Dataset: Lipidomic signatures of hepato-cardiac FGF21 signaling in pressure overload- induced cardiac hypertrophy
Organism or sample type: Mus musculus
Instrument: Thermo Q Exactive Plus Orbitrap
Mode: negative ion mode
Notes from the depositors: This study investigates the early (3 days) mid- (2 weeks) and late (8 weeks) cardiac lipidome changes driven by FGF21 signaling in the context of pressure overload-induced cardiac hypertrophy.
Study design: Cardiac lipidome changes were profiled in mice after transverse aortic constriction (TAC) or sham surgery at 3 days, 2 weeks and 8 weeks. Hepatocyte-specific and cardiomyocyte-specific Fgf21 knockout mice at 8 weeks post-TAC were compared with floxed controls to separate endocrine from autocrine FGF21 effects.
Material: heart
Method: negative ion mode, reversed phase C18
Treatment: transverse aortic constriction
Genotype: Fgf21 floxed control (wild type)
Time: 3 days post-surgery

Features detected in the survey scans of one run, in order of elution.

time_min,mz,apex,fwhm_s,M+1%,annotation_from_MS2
5.52,733.5514,1.9e6,8,43,SM 33:1;O2; C38H77N2O6P [M+HCOO]-
5.53,859.5355,2.8e6,8,50,
5.53,258.9009,4.8e5,9,-,
5.54,200.8580,1.5e6,10,-,
5.54,201.8582,3.3e5,9,-,
5.59,836.5458,6.4e6,8,52,
5.59,820.5148,1.6e6,10,50,
5.60,769.5035,5.0e5,8,36,PG 36:4; C42H75O10P [M-H]-
5.65,159.9744,4.3e5,23,-,
5.68,935.4384,9.3e5,11,-,
5.69,886.4345,1.4e6,5,56,
5.70,786.5094,4.2e7,8,50,
5.71,934.4404,3.3e5,10,-,
5.73,900.5776,8.4e5,10,55,PC 42:9; C50H82NO8P [M+HCOO]-
5.74,850.5614,9.4e6,9,51,PC 38:6; C46H80NO8P [M+HCOO]-
5.74,936.4410,5.7e5,11,-,
5.75,824.5460,3.4e6,10,49,PC 36:5; C44H78NO8P [M+HCOO]-
5.75,846.5300,1.3e6,10,48,
5.77,736.4935,7.4e5,8,44,PE 36:5; C41H72NO8P [M-H]-
5.79,800.5459,4.5e6,23,49,PC 34:3; C42H78NO8P [M+HCOO]-
5.83,763.5617,2.8e6,8,42,
5.83,876.5776,1.9e6,9,52,
5.83,760.4932,8.6e5,8,51,
5.87,745.5040,6.0e6,9,43,PG 34:2; C40H75O10P [M-H]-
5.87,200.8580,1.5e6,7,-,
5.87,718.4828,7.3e5,8,42,C41H70NO7P [M-H]-
5.87,258.9009,5.4e5,7,-,
5.87,201.8582,3.4e5,7,-,
5.88,862.5615,1.6e6,11,53,
5.94,871.5354,6.0e5,9,59,PI 37:4; C46H81O13P [M-H]-
5.97,858.5665,2.0e6,9,52,
5.97,748.4933,9.2e5,9,45,
5.99,826.5620,2.2e7,10,48,
5.99,812.5461,8.5e5,9,51,
6.01,771.5192,9.1e5,12,52,
6.02,712.4933,3.4e5,12,-,PE 34:3; C39H72NO8P [M-H]-
6.08,744.4987,6.5e5,9,-,
6.13,762.5092,3.9e6,7,46,
6.13,812.5253,1.8e6,8,51,C47H76NO8P [M-H]-
6.15,736.4936,8.1e5,7,47,PE 36:5; C41H72NO8P [M-H]-
6.15,838.5616,4.0e5,17,53,
6.19,860.5827,5.2e5,8,56,C49H83NO9P-
6.22,200.8580,2.8e6,11,-,
6.22,258.9009,8.1e5,13,-,
6.22,201.8582,6.3e5,12,-,
6.22,212.9102,5.1e5,15,-,
6.25,788.5456,8.5e5,8,45,
6.25,342.8558,6.9e5,17,-,
6.25,341.8579,4.1e5,8,-,
6.26,904.4454,7.6e5,4,53,
6.28,158.9742,1.0e7,7,3,
6.28,788.5248,3.0e6,6,47,PE 40:7; C45H76NO8P [M-H]-
6.28,774.5088,2.9e6,6,45,PE 39:7; C44H74NO8P [M-H]-
6.28,773.5352,1.6e6,6,43,
6.28,159.9743,1.2e6,7,8,
6.28,733.5034,1.0e6,5,38,PG 33:1; C39H75O10P [M-H]-
6.28,822.5305,5.0e5,6,48,
6.28,156.9797,4.7e5,7,-,
6.28,530.2708,4.4e5,5,24,
6.30,804.5196,9.7e6,6,48,
6.30,514.2757,2.8e6,6,32,
6.30,762.5087,2.6e6,5,45,PE 38:6; C43H74NO8P [M-H]-
6.30,485.2732,2.4e6,5,26,
6.30,745.5026,1.0e6,6,30,
6.30,802.5398,5.6e5,5,54,C46H77NO8P-
6.30,206.9719,3.5e5,6,-,
6.31,744.4981,1.1e6,5,-,
6.31,964.5374,5.6e5,14,59,
6.31,180.9723,4.4e5,6,-,
6.33,747.5667,1.4e7,8,46,
6.38,850.5611,2.4e8,9,53,
6.38,909.5507,1.0e7,7,59,
6.39,790.5404,1.8e6,9,43,
6.42,738.5088,3.1e6,7,52,
6.42,840.5335,3.5e5,10,-,
6.45,770.5138,3.3e7,8,49,
6.47,830.5355,1.2e6,11,51,
6.48,870.4392,4.6e5,6,65,
6.48,919.4433,4.3e5,9,78,
6.48,999.4912,3.9e5,14,-,
6.48,814.5615,3.4e5,16,-,PC 35:3; C43H80NO8P [M+HCOO]-
6.50,750.5297,3.2e6,10,39,PC 30:0; C38H76NO8P [M+HCOO]-
6.59,876.5770,2.6e7,10,53,PC 40:7; C48H82NO8P [M+HCOO]-
6.60,744.4982,4.4e5,8,-,
6.66,773.5823,1.9e6,10,45,SM 36:2;O2; C41H81N2O6P [M+HCOO]-
6.69,834.5306,3.3e7,10,54,PS 40:6; C46H78NO10P [M-H]-
6.70,937.4543,4.2e5,9,56,
6.71,934.4558,8.6e5,7,70,
6.72,186.1026,4.6e5,26,-,
6.73,892.5354,1.7e6,15,53,
6.75,200.8580,4.3e5,7,-,
6.77,776.5455,5.0e6,11,45,
6.78,732.4985,5.8e5,9,48,
6.80,985.4760,1.7e6,7,66,
6.85,885.5506,1.1e8,9,52,PI 38:4; C47H83O13P [M-H]-
6.87,902.5920,5.0e5,9,-,PC 42:8; C50H84NO8P [M+HCOO]-
6.89,889.5629,6.4e5,8,17,
6.90,826.5616,6.2e7,11,52,
6.92,821.5351,1.7e6,9,49,
6.92,766.5394,6.0e5,9,-,
6.93,762.5090,1.7e8,10,47,PE 38:6; C43H74NO8P [M-H]-
6.93,860.4401,3.5e5,10,55,
6.95,862.4339,6.0e6,8,58,
6.95,765.5175,3.8e6,10,18,
6.95,911.5665,3.6e6,7,52,
6.95,848.5458,4.2e5,10,56,
7.00,746.5144,1.5e6,8,-,
7.01,721.5030,1.2e6,8,34,
7.01,758.5139,3.7e5,10,61,C44H74NO7P [M-H]-
7.02,720.4983,9.1e5,9,-,
7.04,852.5769,2.2e7,11,52,PC 38:5; C46H82NO8P [M+HCOO]-
7.04,580.4953,5.9e5,7,40,C35H66NO5-
7.07,937.4541,3.9e5,19,-,
7.08,864.5776,6.6e5,10,55,PC 39:6; C47H82NO8P [M+HCOO]-
7.09,888.4499,4.6e6,11,63,
7.09,855.5862,7.2e5,11,-,
7.10,861.5504,1.4e7,7,48,PI 36:2; C45H83O13P [M-H]-
7.10,749.5820,1.9e6,8,43,SM 34:0;O2; C39H81N2O6P [M+HCOO]-
7.12,788.5249,1.3e8,10,51,PE 40:7; C45H76NO8P [M-H]-
7.12,847.4440,3.0e6,7,58,
7.12,772.5296,4.7e5,9,-,
7.13,744.5644,4.7e5,9,68,
7.16,747.5195,5.6e7,11,43,PG 34:1; C40H77O10P [M-H]-
7.19,834.5665,3.4e7,9,52,
7.20,802.5616,7.8e7,11,46,
7.20,810.5296,3.4e6,11,44,
7.20,878.5928,1.1e6,11,49,
7.20,742.5409,5.8e5,10,51,
7.24,752.5500,6.3e5,9,46,
7.30,836.5449,9.7e5,12,52,
7.35,722.5141,6.0e5,8,61,
7.40,864.5769,6.2e6,10,52,PC 39:6; C47H82NO8P [M+HCOO]-
7.40,848.5455,4.4e6,12,50,
7.40,814.5406,1.7e6,8,49,
7.40,761.5823,9.4e5,9,46,
7.41,860.5820,4.7e6,11,56,
7.41,831.5864,8.2e5,12,-,
7.44,828.5776,2.9e7,12,50,
7.44,738.5094,1.7e7,9,46,
7.44,797.5350,7.6e5,10,47,PG 38:4; C44H79O10P [M-H]-
7.44,838.4339,5.3e5,8,57,
7.53,786.5302,1.3e6,18,49,PS 36:2; C42H78NO10P [M-H]-
7.54,764.5446,1.3e6,8,-,
7.57,765.5483,5.8e5,9,22,
7.59,836.5821,1.5e7,12,52,
7.63,776.5246,9.4e5,11,54,
7.64,913.4541,5.5e5,10,52,
7.67,764.5252,2.7e7,11,48,PE 38:5; C43H76NO8P [M-H]-
7.68,887.5667,3.6e6,10,-,PI 38:3; C47H85O13P [M-H]-
7.68,878.5930,1.1e6,11,-,PC 40:6; C48H84NO8P [M+HCOO]-
7.68,864.4499,1.1e6,10,56,
7.68,889.5731,5.4e5,10,-,
7.70,186.1026,4.9e5,37,-,
7.71,888.5702,1.8e6,10,-,
7.73,879.5965,5.8e5,10,32,
7.75,862.5976,3.1e6,10,51,
7.77,852.5769,5.1e6,12,47,PC 38:5; C46H82NO8P [M+HCOO]-
7.79,790.5403,2.2e6,10,49,
7.79,790.5612,8.0e5,17,48,
7.79,814.4339,4.9e5,9,55,
7.80,714.5090,7.1e6,10,44,PE 34:2; C39H74NO8P [M-H]-
7.80,810.5663,4.4e6,11,49,
7.80,896.4448,3.5e5,17,-,
7.83,1462.0281,3.5e5,9,100,
7.87,746.5144,1.9e8,10,49,
7.87,846.4389,1.7e7,11,57,
7.87,1494.0331,3.2e6,8,85,
7.87,844.4444,7.6e5,11,52,
7.91,899.5666,5.5e5,9,62,PI 39:4; C48H85O13P [M-H]-
7.93,895.4431,5.9e5,16,-,
7.98,776.5242,1.2e7,10,48,PE 39:6; C44H76NO8P [M-H]-
7.98,824.5457,1.0e6,13,44,
7.99,876.4495,8.2e5,9,56,
8.03,840.5767,1.4e6,12,55,
8.04,740.5250,7.3e6,11,44,PE 36:3; C41H76NO8P [M-H]-
8.04,840.4496,5.6e5,10,63,
8.09,258.9008,4.3e5,27,-,
8.10,772.5300,9.1e7,10,51,C45H75NO7P-
8.10,872.4549,1.0e7,9,59,
8.11,870.4607,5.3e5,9,50,
8.14,802.5403,6.3e5,13,63,C46H77NO8P-
8.15,200.8580,1.4e6,28,-,
8.15,812.5462,1.1e6,17,39,
8.15,836.5467,6.0e5,16,-,
8.15,866.5930,3.8e5,13,52,PC 39:5; C47H84NO8P [M+HCOO]-
8.16,921.4592,8.4e5,16,55,
8.17,159.9744,5.1e5,73,-,
8.17,201.8582,3.6e5,26,-,
8.24,761.5352,8.7e5,14,47,PG 35:1; C41H79O10P [M-H]-
8.26,786.5667,1.8e6,12,49,C43H81NO9P-
8.27,748.5302,4.2e6,9,48,
8.27,812.5827,2.4e6,12,49,C44H82NO7P [M+HCOO]-
8.35,186.1027,5.2e5,34,-,
8.37,764.5251,4.6e6,17,46,PE 38:5; C43H76NO8P [M-H]-
8.37,816.5776,2.8e6,9,45,
8.37,848.5824,9.6e5,9,55,
8.38,838.5981,3.5e6,9,51,
8.40,913.5824,3.4e5,8,61,
8.45,887.5663,4.2e5,10,61,PI 38:3; C47H85O13P [M-H]-
8.47,854.5931,2.2e6,9,52,PC 38:4; C46H84NO8P [M+HCOO]-
